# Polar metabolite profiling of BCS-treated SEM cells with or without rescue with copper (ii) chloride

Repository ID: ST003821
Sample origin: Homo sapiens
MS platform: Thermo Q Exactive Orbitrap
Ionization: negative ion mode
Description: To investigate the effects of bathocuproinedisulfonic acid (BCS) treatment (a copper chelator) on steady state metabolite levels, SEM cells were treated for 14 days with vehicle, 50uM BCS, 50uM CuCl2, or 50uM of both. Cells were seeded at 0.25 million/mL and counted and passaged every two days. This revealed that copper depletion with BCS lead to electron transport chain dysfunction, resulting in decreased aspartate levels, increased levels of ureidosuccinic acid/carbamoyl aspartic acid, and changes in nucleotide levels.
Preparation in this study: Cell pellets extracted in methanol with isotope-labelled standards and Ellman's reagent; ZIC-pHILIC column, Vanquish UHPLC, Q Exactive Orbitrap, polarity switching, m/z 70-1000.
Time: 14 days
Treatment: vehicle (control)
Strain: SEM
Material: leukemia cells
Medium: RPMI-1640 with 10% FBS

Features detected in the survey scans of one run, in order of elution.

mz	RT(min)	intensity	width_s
166.054	13.52	6.7e5	5
225.004	13.57	9.8e4	16
140.983	13.60	5.8e5	14
228.932	13.62	1.1e5	43
320.896	13.65	1.2e5	44
194.940	13.65	1.0e5	81
193.015	13.67	1.7e5	12
258.921	13.70	3.1e5	298
232.925	13.72	3.5e5	38
298.914	13.74	1.9e5	82
209.009	13.85	9.6e4	14
380.000	13.90	1.1e5	12
424.036	13.90	3.5e5	9
196.062	13.90	1.7e5	11
419.988	13.90	1.6e5	6
663.116	13.92	4.4e5	9
502.013	13.92	3.6e5	8
284.041	13.92	2.1e5	9
423.039	13.92	1.0e5	9
159.528	13.93	6.3e5	9
364.027	13.93	4.9e5	13
216.051	13.93	4.7e5	12
110.025	13.93	4.5e5	12
358.019	13.93	2.3e5	12
146.046	13.93	2.0e5	14
172.062	13.93	1.8e5	12
386.009	13.93	1.7e5	14
641.135	13.93	1.3e5	7
707.082	13.93	1.2e5	9
358.009	13.93	1.0e5	11
440.010	13.93	9.9e4	11
685.101	13.95	2.2e5	9
157.014	13.95	1.9e5	12
361.042	14.00	9.7e4	21
153.113	14.05	2.9e5	21
259.010	14.10	1.7e5	14
187.025	14.10	9.9e4	14
276.932	14.13	1.8e5	295
280.903	14.21	9.9e4	31
320.896	14.31	1.2e5	28
